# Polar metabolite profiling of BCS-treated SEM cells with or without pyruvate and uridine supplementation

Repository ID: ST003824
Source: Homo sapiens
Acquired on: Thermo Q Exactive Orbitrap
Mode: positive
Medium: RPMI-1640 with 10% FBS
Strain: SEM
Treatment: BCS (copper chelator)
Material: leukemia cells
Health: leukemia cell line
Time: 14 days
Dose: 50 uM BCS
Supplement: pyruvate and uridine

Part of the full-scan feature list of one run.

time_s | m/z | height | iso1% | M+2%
496 | 276.195 | 7.4e4 | - | -
496 | 190.071 | 7.0e4 | - | -
496 | 127.050 | 7.0e4 | - | -
496 | 158.081 | 6.5e4 | - | -
496 | 140.011 | 6.0e4 | - | -
498 | 231.097 | 4.8e5 | - | -
498 | 185.092 | 4.6e5 | - | -
498 | 340.985 | 4.4e5 | - | -
498 | 445.976 | 3.0e5 | - | -
498 | 278.086 | 2.6e5 | - | -
498 | 155.045 | 2.5e5 | - | -
498 | 168.011 | 2.3e5 | - | -
498 | 658.061 | 1.9e5 | - | -
498 | 160.024 | 1.6e5 | - | -
498 | 186.039 | 1.6e5 | - | -
498 | 250.050 | 1.6e5 | - | -
498 | 300.993 | 1.5e5 | - | -
498 | 349.086 | 1.4e5 | - | -
498 | 138.055 | 1.2e5 | - | -
498 | 276.071 | 1.1e5 | - | -
498 | 79.228 | 1.1e5 | - | -
498 | 168.069 | 1.1e5 | - | -
498 | 356.960 | 9.5e4 | - | -
498 | 96.044 | 8.6e4 | - | -
498 | 656.065 | 8.1e4 | - | -
498 | 260.076 | 7.8e4 | - | -
498 | 220.081 | 7.8e4 | - | -
498 | 160.060 | 7.3e4 | - | -
498 | 216.086 | 6.9e4 | - | -
498 | 283.078 | 6.1e4 | - | -
498 | 175.090 | 6.1e4 | - | -
498 | 358.053 | 6.0e4 | - | -
498 | 143.045 | 5.8e4 | - | -
498 | 131.045 | 5.1e4 | - | -
498 | 127.075 | 4.6e4 | - | -
499 | 497.058 | 5.4e5 | - | -
499 | 287.043 | 4.7e5 | - | -
499 | 501.053 | 4.6e5 | - | -
499 | 250.091 | 4.0e5 | - | -
499 | 503.049 | 2.7e5 | - | -
499 | 305.000 | 2.7e5 | - | -
499 | 183.086 | 2.6e5 | - | -
499 | 360.966 | 2.6e5 | - | -
499 | 389.054 | 2.4e5 | - | -
499 | 293.037 | 2.2e5 | - | -
499 | 245.065 | 2.1e5 | - | -
499 | 168.076 | 2.0e5 | - | -
499 | 495.061 | 1.8e5 | - | -
499 | 294.081 | 1.7e5 | - | -
499 | 552.059 | 1.5e5 | - | -
499 | 289.040 | 1.5e5 | - | -
499 | 406.129 | 1.3e5 | - | -
499 | 244.081 | 1.3e5 | - | -
499 | 554.051 | 1.2e5 | - | -
499 | 289.054 | 1.1e5 | - | -
499 | 605.060 | 1.1e5 | - | -
499 | 607.057 | 1.1e5 | - | -
499 | 289.030 | 1.1e5 | - | -
499 | 212.105 | 9.8e4 | - | -
499 | 271.043 | 9.3e4 | - | -
499 | 259.092 | 9.2e4 | - | -
499 | 270.117 | 8.6e4 | - | -
499 | 134.019 | 8.3e4 | - | -
499 | 339.045 | 8.2e4 | - | -
499 | 295.189 | 8.1e4 | - | -
499 | 201.039 | 8.1e4 | - | -
499 | 227.183 | 8.0e4 | - | -
499 | 268.102 | 7.5e4 | - | -
499 | 207.049 | 7.4e4 | - | -
499 | 139.075 | 7.0e4 | - | -
499 | 322.075 | 6.8e4 | - | -
499 | 239.066 | 6.7e4 | - | -
499 | 141.066 | 6.7e4 | - | -
499 | 183.029 | 6.5e4 | - | -
499 | 88.039 | 6.3e4 | - | -
499 | 609.055 | 5.9e4 | - | -
499 | 235.080 | 5.7e4 | - | -
499 | 120.044 | 4.5e4 | - | -
501 | 144.029 | 5.4e5 | - | -
501 | 173.055 | 5.3e5 | - | -
501 | 391.052 | 5.1e5 | - | -
501 | 242.087 | 4.8e5 | - | -
501 | 393.048 | 4.6e5 | - | -
501 | 283.049 | 4.4e5 | - | -
501 | 442.057 | 4.3e5 | - | -
501 | 111.007 | 3.9e5 | - | -
501 | 236.014 | 3.8e5 | - | -
501 | 128.034 | 3.7e5 | - | -
501 | 90.055 | 3.6e5 | - | -
501 | 129.018 | 3.4e5 | - | -
501 | 707.069 | 3.4e5 | - | -
501 | 181.037 | 3.2e5 | - | -
501 | 450.046 | 3.0e5 | - | -
501 | 307.065 | 2.9e5 | - | -
501 | 84.044 | 2.8e5 | - | -
501 | 395.045 | 2.6e5 | - | -
501 | 189.039 | 2.6e5 | - | -
501 | 157.013 | 2.6e5 | - | -
501 | 721.049 | 2.3e5 | - | -
501 | 162.039 | 2.2e5 | - | -
501 | 215.066 | 2.0e5 | - | -
501 | 240.071 | 1.9e5 | - | -
501 | 344.039 | 1.9e5 | - | -
501 | 660.059 | 1.7e5 | - | -
501 | 243.054 | 1.5e5 | - | -
501 | 235.092 | 1.4e5 | - | -
501 | 193.047 | 1.4e5 | - | -
501 | 162.076 | 1.3e5 | - | -
501 | 89.107 | 1.3e5 | - | -
501 | 230.045 | 1.1e5 | - | -
501 | 206.066 | 1.1e5 | - | -
501 | 261.060 | 1.1e5 | - | -
501 | 255.118 | 1.0e5 | - | -
501 | 370.068 | 1.0e5 | - | -
501 | 662.056 | 9.8e4 | - | -
501 | 130.061 | 9.7e4 | - | -
501 | 153.091 | 9.6e4 | - | -
501 | 397.042 | 9.3e4 | - | -
501 | 384.148 | 9.3e4 | - | -
501 | 505.047 | 9.1e4 | - | -
501 | 118.050 | 9.0e4 | - | -
501 | 327.077 | 9.0e4 | - | -
501 | 550.061 | 8.2e4 | - | -
501 | 305.058 | 8.1e4 | - | -
501 | 100.039 | 8.1e4 | - | -
501 | 452.042 | 7.9e4 | - | -
501 | 85.028 | 7.7e4 | - | -
501 | 315.079 | 7.7e4 | - | -
501 | 251.987 | 7.1e4 | - | -
501 | 154.086 | 6.9e4 | - | -
501 | 119.034 | 6.6e4 | - | -
501 | 88.063 | 6.6e4 | - | -
501 | 273.069 | 6.4e4 | - | -
501 | 79.672 | 6.4e4 | - | -
501 | 213.094 | 5.9e4 | - | -
501 | 193.133 | 5.8e4 | - | -
501 | 132.029 | 5.5e4 | - | -
502 | 130.050 | 5.2e5 | - | -
502 | 147.029 | 4.9e5 | - | -
502 | 248.016 | 4.7e5 | - | -
502 | 233.026 | 4.2e5 | - | -
502 | 241.059 | 4.1e5 | - | -
502 | 247.042 | 4.0e5 | - | -
502 | 176.055 | 3.8e5 | - | -
502 | 224.076 | 3.6e5 | - | -
502 | 146.165 | 3.4e5 | - | -
502 | 293.097 | 3.2e5 | - | -
502 | 250.987 | 2.6e5 | - | -
502 | 230.006 | 2.5e5 | - | -
502 | 359.011 | 2.2e5 | - | -
502 | 158.044 | 2.0e5 | - | -
502 | 140.034 | 1.9e5 | - | -
502 | 164.055 | 1.7e5 | - | -
502 | 182.027 | 1.7e5 | - | -
502 | 207.061 | 1.5e5 | - | -
502 | 202.071 | 1.2e5 | - | -
502 | 362.065 | 1.2e5 | - | -
502 | 200.037 | 1.1e5 | - | -
502 | 189.050 | 1.0e5 | - | -
502 | 203.052 | 9.9e4 | - | -
502 | 329.046 | 9.4e4 | - | -
502 | 172.024 | 9.2e4 | - | -
502 | 166.090 | 8.8e4 | - | -
502 | 414.043 | 8.5e4 | - | -
502 | 105.074 | 8.1e4 | - | -
502 | 139.039 | 7.8e4 | - | -
502 | 285.057 | 7.6e4 | - | -
502 | 184.038 | 7.3e4 | - | -
502 | 198.010 | 7.1e4 | - | -
502 | 112.039 | 7.1e4 | - | -
502 | 303.067 | 6.7e4 | - | -
502 | 163.071 | 5.6e4 | - | -
504 | 246.000 | 2.9e5 | - | -
504 | 270.148 | 2.3e5 | - | -
504 | 194.102 | 1.3e5 | - | -
504 | 277.102 | 1.2e5 | - | -
504 | 129.138 | 9.5e4 | - | -
504 | 174.997 | 8.0e4 | - | -
504 | 472.238 | 7.7e4 | - | -
504 | 301.052 | 7.7e4 | - | -
504 | 156.984 | 6.1e4 | - | -
505 | 410.071 | 3.2e5 | - | -
505 | 319.075 | 2.2e5 | - | -
505 | 134.081 | 1.7e5 | - | -
505 | 196.073 | 1.4e5 | - | -
505 | 409.075 | 8.6e4 | - | -
505 | 302.097 | 8.0e4 | - | -
505 | 301.076 | 7.5e4 | - | -
505 | 229.043 | 5.9e4 | - | -
507 | 192.086 | 2.0e5 | - | -
507 | 146.081 | 1.2e5 | - | -
507 | 322.105 | 8.6e4 | - | -
507 | 284.196 | 5.8e4 | - | -
507 | 181.122 | 4.9e4 | - | -
507 | 361.206 | 4.3e4 | - | -
508 | 367.092 | 1.1e5 | - | -
508 | 666.128 | 1.1e5 | - | -
508 | 284.098 | 3.6e4 | - | -
510 | 314.084 | 2.5e5 | - | -
510 | 230.113 | 4.9e4 | - | -
